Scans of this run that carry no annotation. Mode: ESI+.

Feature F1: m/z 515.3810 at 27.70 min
m/z 403.2416 <13%> 441.2892 <16%> 457.2916 <3%> 459.2744 <100%> 472.3076 <7%> 497.4294 <22%> 498.3037 <8%>

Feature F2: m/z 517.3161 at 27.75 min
m/z 105.0842 <40%> 109.1010 <89%> 116.0343 <40%> 123.1167 <61%> 146.8772 <37%> 251.0463 <100%> 304.8925 <49%> 384.4568 <33%> 394.3409 <50%> 461.2770 <75%> 492.5351 <44%>

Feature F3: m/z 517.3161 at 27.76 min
m/z 195.0755 <3%> 233.1399 <5%> 263.2026 <6%> 267.3010 <3%> 335.3095 <4%> 341.3273 <4%> 377.3488 <13%> 387.3248 <9%> 391.3741 <9%> 404.4310 <8%> 405.3590 <11%> 414.8786 <4%> 417.4711 <4%> 419.3217 <4%> 433.4444 <7%> 441.5141 <6%> 442.6981 <4%> 443.4281 <8%> 447.3913 <3%> 454.2955 <3%> 457.3683 <7%> 459.5115 <13%> 461.1948 <41%> 471.5156 <8%> 472.4102 <4%> 473.4817 <3%> 475.4665 <4%> 481.5651 <9%> 482.4117 <4%> 485.4113 <3%> 499.4730 <100%> 500.3939 <16%> 508.5101 <3%>

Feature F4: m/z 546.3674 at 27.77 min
m/z 104.1068 <16%> 133.0852 <17%> 165.0916 <11%> 391.3527 <100%> 403.2038 <29%> 431.7396 <9%> 459.2704 <18%> 487.2772 <23%> 487.4061 <12%>

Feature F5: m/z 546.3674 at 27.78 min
m/z 177.0729 <7%> 261.2078 <3%> 268.2922 <4%> 278.0816 <3%> 341.3666 <3%> 351.2867 <4%> 361.2625 <4%> 367.3747 <3%> 391.3978 <42%> 414.4703 <5%> 427.3092 <4%> 434.2900 <4%> 452.4924 <4%> 455.4429 <6%> 458.2144 <4%> 459.2531 <20%> 465.4549 <7%> 472.4389 <6%> 483.3212 <16%> 486.5419 <7%> 487.4502 <10%> 488.3944 <5%> 490.3240 <14%> 501.2930 <22%> 502.2802 <4%> 509.7676 <4%> 510.4876 <7%> 511.3665 <14%> 518.4311 <3%> 527.5284 <10%> 528.4423 <58%> 529.3715 <100%> 537.8311 <10%>

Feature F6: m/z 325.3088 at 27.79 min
m/z 95.0850 <12%> 97.0644 <2%> 97.1007 <11%> 99.0800 <3%> 107.0850 <3%> 109.1008 <21%> 111.0800 <4%> 111.1164 <11%> 121.1009 <7%> 123.1165 <20%> 125.0958 <6%> 125.1320 <4%> 127.1113 <2%> 129.0905 <6%> 135.1165 <6%> 137.1322 <10%> 139.1112 <5%> 149.1322 <12%> 151.1477 <8%> 153.1269 <2%> 157.1223 <4%> 163.1475 <9%> 165.1634 <6%> 167.1427 <3%> 171.1377 <2%> 177.1635 <4%> 179.1792 <2%> 181.1598 <3%> 191.1796 <5%> 193.1943 <3%> 205.1953 <2%> 249.2574 <4%> 289.2882 <8%> 307.2618 <2%> 307.2984 <14%> 325.3066 <100%>

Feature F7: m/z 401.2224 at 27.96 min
m/z 311.3188 <25%> 312.3218 <10%> 345.1912 <100%> 346.1671 <10%> 355.4093 <4%> 356.3178 <4%> 365.2938 <4%> 383.3475 <23%> 384.3447 <5%>

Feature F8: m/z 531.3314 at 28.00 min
m/z 109.1009 <4%> 140.1066 <22%> 250.1767 <5%> 265.1762 <13%> 309.1606 <5%> 377.3024 <14%> 404.2753 <11%> 419.2991 <100%> 441.2508 <3%> 446.3593 <7%> 473.3960 <6%> 475.2594 <35%>

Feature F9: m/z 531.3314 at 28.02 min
m/z 377.4291 <4%> 419.3459 <100%> 446.4423 <11%> 457.3705 <5%> 473.4152 <13%> 475.2569 <47%> 495.5281 <5%> 513.4587 <39%> 514.4627 <8%>

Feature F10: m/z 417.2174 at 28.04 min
m/z 319.1734 <4%> 361.2330 <100%> 363.1931 <9%> 375.2998 <7%> 399.2917 <14%>

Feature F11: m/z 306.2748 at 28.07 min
m/z 111.1209 <5%> 135.1759 <6%> 136.0974 <4%> 138.1065 <5%> 165.1332 <4%> 175.2155 <4%> 176.1030 <4%> 177.1934 <5%> 180.2152 <6%> 191.2249 <3%> 192.9933 <5%> 204.2518 <8%> 243.2305 <3%> 246.2069 <8%> 248.1403 <6%> 249.3153 <4%> 250.2616 <17%> 251.1670 <18%> 264.1068 <4%> 271.2337 <6%> 288.2652 <100%> 289.1973 <24%> 289.9301 <3%>

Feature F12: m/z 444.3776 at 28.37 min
m/z 190.1638 <3%> 206.1280 <7%> 223.2248 <23%> 224.2363 <15%> 255.2896 <8%> 257.1738 <6%> 261.2878 <3%> 269.1046 <4%> 271.3336 <3%> 285.2627 <8%> 286.2866 <4%> 301.3264 <5%> 310.2998 <3%> 317.3474 <6%> 318.2814 <16%> 324.7287 <3%> 325.3658 <4%> 328.2544 <8%> 345.3917 <7%> 356.4036 <24%> 370.4275 <4%> 371.3902 <20%> 381.3572 <6%> 387.4173 <11%> 388.3793 <51%> 399.4071 <24%> 400.4604 <5%> 409.4747 <10%> 416.3992 <5%> 425.6585 <10%> 426.4810 <100%> 427.4257 <94%> 429.1435 <5%>

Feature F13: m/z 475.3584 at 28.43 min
m/z 417.3510 <4%> 418.2622 <10%> 419.2575 <36%> 458.3465 <100%>

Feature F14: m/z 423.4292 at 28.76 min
m/z 140.1166 <38%> 151.1474 <1%> 349.2931 <6%> 363.3474 <2%> 365.2803 <2%> 367.2320 <4%> 377.3811 <6%> 382.2353 <3%> 387.3690 <3%> 405.3756 <39%> 406.3875 <2%> 423.4232 <100%>

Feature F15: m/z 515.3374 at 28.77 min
m/z 109.1002 <4%> 347.1375 <4%> 385.1914 <4%> 403.2018 <24%> 403.3029 <4%> 441.2533 <38%> 459.2646 <100%> 497.3120 <4%>

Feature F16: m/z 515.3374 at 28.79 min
m/z 403.3615 <8%> 441.2152 <22%> 459.2561 <100%> 497.4109 <25%> 498.3316 <4%>

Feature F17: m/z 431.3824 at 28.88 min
m/z 95.0650 <6%> 107.1042 <3%> 149.1575 <6%> 163.0747 <12%> 173.1230 <24%> 175.1531 <7%> 181.2086 <8%> 191.1511 <8%> 193.1197 <10%> 198.1516 <13%> 209.1201 <12%> 211.1575 <6%> 226.1989 <10%> 227.2222 <16%> 228.1845 <58%> 229.2201 <4%> 243.2728 <8%> 244.1855 <100%> 245.2814 <4%> 272.3016 <5%> 273.2507 <4%> 312.3374 <3%> 343.1113 <5%> 375.2603 <11%> 385.3923 <3%> 386.2841 <4%> 413.3163 <17%> 414.3144 <3%>

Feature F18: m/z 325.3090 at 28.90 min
m/z 95.0848 <18%> 97.1006 <18%> 99.0798 <4%> 107.0855 <3%> 109.1006 <26%> 111.0794 <3%> 111.1164 <17%> 113.0599 <3%> 115.0750 <5%> 121.1005 <6%> 123.1164 <23%> 125.0954 <6%> 125.1325 <7%> 127.1113 <3%> 129.0903 <4%> 135.0800 <7%> 135.1163 <8%> 137.1321 <10%> 139.1114 <8%> 141.1274 <3%> 149.1321 <11%> 151.1475 <11%> 153.1269 <4%> 163.1478 <10%> 165.1628 <7%> 167.1431 <5%> 177.1633 <5%> 181.1579 <4%> 183.1740 <3%> 191.1792 <7%> 205.1955 <5%> 223.2062 <4%> 249.2583 <3%> 289.2888 <12%> 307.2983 <20%> 325.3054 <100%>

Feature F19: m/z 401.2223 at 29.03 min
m/z 149.0675 <5%> 233.0726 <4%> 261.1187 <3%> 275.2565 <4%> 312.3496 <3%> 345.1557 <100%> 346.2549 <12%> 355.3567 <3%> 365.3541 <4%> 383.3280 <32%> 384.3270 <5%>

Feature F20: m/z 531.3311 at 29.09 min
m/z 109.1008 <12%> 121.1022 <6%> 148.0092 <5%> 161.1299 <6%> 212.9213 <5%> 251.8163 <6%> 254.1156 <6%> 268.8366 <6%> 309.1608 <17%> 377.3003 <16%> 387.9189 <5%> 399.9315 <6%> 418.7381 <6%> 419.1981 <22%> 441.2469 <9%> 443.3560 <5%> 446.3599 <26%> 465.9582 <6%> 475.2590 <100%> 507.0311 <7%>

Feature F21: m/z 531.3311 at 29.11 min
m/z 237.1960 <5%> 279.2094 <3%> 377.4230 <6%> 401.2574 <5%> 405.3428 <3%> 419.3111 <13%> 446.4828 <32%> 457.2674 <6%> 458.3342 <3%> 471.4492 <5%> 473.3767 <10%> 475.3091 <100%> 485.4034 <4%> 486.5162 <4%> 495.4365 <5%> 496.4983 <4%> 503.4003 <5%> 513.4132 <59%> 514.4456 <11%> 522.8692 <5%>

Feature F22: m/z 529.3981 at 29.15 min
m/z 123.1609 <5%> 137.1644 <3%> 151.1038 <4%> 191.1364 <4%> 251.3045 <4%> 279.1190 <5%> 291.1424 <4%> 337.2270 <3%> 341.3847 <4%> 385.3023 <4%> 403.4353 <4%> 409.3934 <5%> 411.2231 <5%> 417.4486 <3%> 423.4355 <5%> 447.4745 <3%> 455.3548 <5%> 459.1978 <3%> 466.4134 <6%> 469.3522 <4%> 471.4886 <9%> 473.3144 <35%> 483.4019 <7%> 484.4308 <13%> 493.4652 <5%> 494.3500 <9%> 501.5515 <3%> 511.4250 <100%> 512.3065 <16%> 520.5278 <8%> 521.5409 <4%>

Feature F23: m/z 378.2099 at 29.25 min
m/z 95.0850 <19%> 126.8261 <10%> 131.1754 <14%> 136.0733 <11%> 137.8919 <14%> 172.1207 <11%> 189.0925 <11%> 199.9957 <11%> 242.7957 <11%> 250.7294 <14%> 265.0614 <28%> 266.0643 <63%> 310.7021 <11%> 321.1235 <24%> 322.1277 <100%> 360.3263 <20%> 375.3121 <11%>

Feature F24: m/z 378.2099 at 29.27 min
m/z 101.1209 <8%> 107.1463 <7%> 111.1428 <10%> 113.1452 <13%> 115.0889 <8%> 123.0697 <17%> 126.9603 <5%> 135.1028 <5%> 140.1369 <4%> 141.1551 <5%> 155.0742 <7%> 177.1593 <5%> 208.2403 <13%> 233.2787 <8%> 237.9072 <16%> 248.2882 <11%> 251.2545 <11%> 254.2945 <12%> 264.1639 <6%> 266.2473 <5%> 275.2591 <5%> 280.3342 <7%> 293.2979 <4%> 294.2614 <12%> 295.2796 <4%> 319.3826 <9%> 320.3578 <15%> 321.3052 <16%> 322.2492 <51%> 332.3154 <7%> 333.2789 <7%> 342.2910 <5%> 343.1909 <11%> 350.4038 <4%> 360.3829 <100%> 361.4206 <85%>

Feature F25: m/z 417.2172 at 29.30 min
m/z 305.1328 <4%> 319.0544 <7%> 361.1813 <100%> 363.1488 <10%> 375.1882 <8%> 399.3380 <15%> 400.2815 <4%>

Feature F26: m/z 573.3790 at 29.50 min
m/z 233.2411 <5%> 299.3481 <5%> 352.3842 <5%> 409.4036 <5%> 419.4749 <7%> 425.4598 <5%> 442.4846 <5%> 443.3434 <5%> 460.4990 <4%> 461.4796 <34%> 475.5128 <5%> 481.4552 <9%> 485.4609 <12%> 497.5546 <6%> 499.5090 <4%> 501.4473 <7%> 510.3737 <8%> 513.3566 <10%> 515.0064 <8%> 515.6189 <29%> 516.5918 <6%> 517.4418 <19%> 526.5199 <4%> 527.5903 <8%> 528.4693 <5%> 529.3508 <5%> 531.3509 <8%> 537.5988 <23%> 538.4294 <9%> 542.5615 <7%> 545.2424 <9%> 554.5115 <11%> 555.5207 <100%> 556.4930 <30%> 564.5674 <41%> 565.5871 <6%>

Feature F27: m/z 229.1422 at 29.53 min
m/z 111.0773 <4%> 124.9151 <5%> 131.1309 <5%> 134.0884 <7%> 137.1554 <6%> 141.1763 <4%> 173.1715 <12%> 176.1729 <18%> 176.8355 <4%> 187.2384 <21%> 193.2369 <26%> 194.2332 <53%> 201.2526 <26%> 211.2048 <58%> 212.1514 <100%> 214.1718 <8%>

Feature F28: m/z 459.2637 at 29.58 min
m/z 291.0771 <6%> 347.1395 <42%> 402.2259 <10%> 403.1997 <100%> 459.2601 <13%>

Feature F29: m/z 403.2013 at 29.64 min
m/z 217.0286 <4%> 291.0838 <4%> 329.2310 <5%> 346.2281 <4%> 347.1698 <100%> 348.1516 <5%> 384.4680 <8%> 385.3604 <29%>

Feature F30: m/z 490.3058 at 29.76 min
m/z 135.0795 <3%> 205.1594 <6%> 206.1619 <10%> 210.1520 <3%> 233.1523 <5%> 234.1566 <14%> 235.1602 <7%> 251.1637 <11%> 252.1670 <18%> 253.1701 <13%> 283.2648 <5%> 309.2776 <60%> 321.1220 <3%> 322.1304 <6%> 377.1864 <31%> 378.1895 <100%> 416.2039 <6%> 433.2481 <7%> 434.2521 <59%> 455.3362 <4%> 490.3127 <10%>

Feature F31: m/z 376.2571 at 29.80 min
m/z 109.1401 <10%> 157.1951 <7%> 222.2384 <7%> 236.1678 <32%> 246.2892 <7%> 250.2228 <49%> 265.3127 <7%> 293.3341 <39%> 294.2980 <9%> 302.2908 <24%> 313.2252 <10%> 320.2919 <23%> 321.1855 <100%> 331.2816 <10%> 341.3640 <15%> 358.3459 <89%> 359.3259 <68%>

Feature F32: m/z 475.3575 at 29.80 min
m/z 109.1008 <3%> 195.1374 <25%> 196.1408 <20%> 306.0960 <7%> 307.0989 <5%> 325.3089 <5%> 326.3120 <4%> 361.1553 <5%> 362.1587 <27%> 363.1616 <41%> 418.2207 <30%> 419.2235 <100%> 475.3559 <4%>

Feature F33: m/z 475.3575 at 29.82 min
m/z 418.2672 <18%> 419.2270 <65%> 457.4032 <15%> 458.3243 <100%>

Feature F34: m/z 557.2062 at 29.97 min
m/z 183.1571 <11%> 339.9877 <9%> 501.3098 <4%> 538.7199 <7%> 540.0253 <100%>

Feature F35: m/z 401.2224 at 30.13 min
m/z 311.2886 <5%> 345.1613 <100%> 346.1588 <6%> 355.3850 <3%> 365.3623 <12%> 383.3238 <45%> 384.4212 <4%>

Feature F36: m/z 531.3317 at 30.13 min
m/z 108.0942 <3%> 109.0994 <4%> 111.1175 <3%> 151.1480 <4%> 192.0387 <3%> 237.1414 <3%> 307.1068 <5%> 329.0807 <3%> 363.1681 <35%> 418.2187 <9%> 418.2940 <4%> 419.1957 <100%> 474.0262 <3%> 474.2873 <5%> 475.2499 <24%> 475.3082 <9%>

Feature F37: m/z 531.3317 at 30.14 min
m/z 419.3546 <8%> 475.2827 <100%> 513.5219 <17%> 514.5516 <3%>

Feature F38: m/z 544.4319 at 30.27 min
m/z 90.1089 <14%> 109.1012 <17%> 338.3253 <12%> 353.0405 <14%> 374.7333 <15%> 390.3625 <16%> 401.2320 <16%> 412.3513 <12%> 426.7343 <12%> 431.1983 <15%> 431.3682 <23%> 432.2030 <55%> 432.2384 <56%> 458.2581 <14%> 488.2488 <20%> 488.3053 <43%> 544.4396 <100%>

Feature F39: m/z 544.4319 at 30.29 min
m/z 277.2892 <3%> 304.1102 <3%> 329.3064 <4%> 355.3436 <4%> 390.4341 <11%> 391.4191 <4%> 403.3041 <3%> 413.7841 <9%> 415.8192 <3%> 431.4897 <11%> 432.3445 <14%> 457.4218 <13%> 463.3697 <4%> 470.2607 <7%> 472.3109 <5%> 481.3900 <11%> 484.5346 <4%> 485.4166 <4%> 486.3577 <5%> 487.4459 <24%> 488.2856 <100%> 489.4518 <5%> 498.4526 <5%> 499.4021 <8%> 500.2416 <4%> 508.6629 <3%> 509.4181 <9%> 526.3854 <52%> 527.3841 <31%> 536.3510 <3%> 544.4335 <71%>

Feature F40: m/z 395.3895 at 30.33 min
m/z 83.1115 <13%> 95.1115 <38%> 97.1253 <32%> 109.0877 <81%> 111.1339 <43%> 123.1190 <63%> 125.1233 <44%> 127.1228 <12%> 137.1331 <51%> 149.1640 <12%> 151.1566 <100%> 153.1644 <11%> 165.1579 <66%> 167.2041 <6%> 179.1444 <37%> 191.1701 <39%> 193.1716 <69%> 205.2074 <8%> 207.1790 <20%> 219.2545 <8%> 225.2313 <7%> 233.2386 <37%> 235.2379 <38%> 249.2664 <8%> 253.2896 <7%> 261.3023 <6%> 267.2903 <7%> 275.2860 <15%> 317.3299 <14%> 333.3974 <11%> 335.2988 <13%> 339.2785 <21%> 349.3469 <5%> 351.4119 <20%> 359.3808 <77%> 377.3546 <97%>

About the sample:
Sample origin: Homo sapiens
Instrument: LTQ Orbitrap Velos
Study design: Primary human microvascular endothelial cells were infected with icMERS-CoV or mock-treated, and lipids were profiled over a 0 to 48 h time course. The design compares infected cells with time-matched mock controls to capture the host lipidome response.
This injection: treatment: mock infection; time: 0 h; method: lipidomics, positive mode, HSS T3 column, LTQ Orbitrap Velos; extract: MPLEx chloroform phase (lipids); material: primary human microvascular endothelial cells
Study: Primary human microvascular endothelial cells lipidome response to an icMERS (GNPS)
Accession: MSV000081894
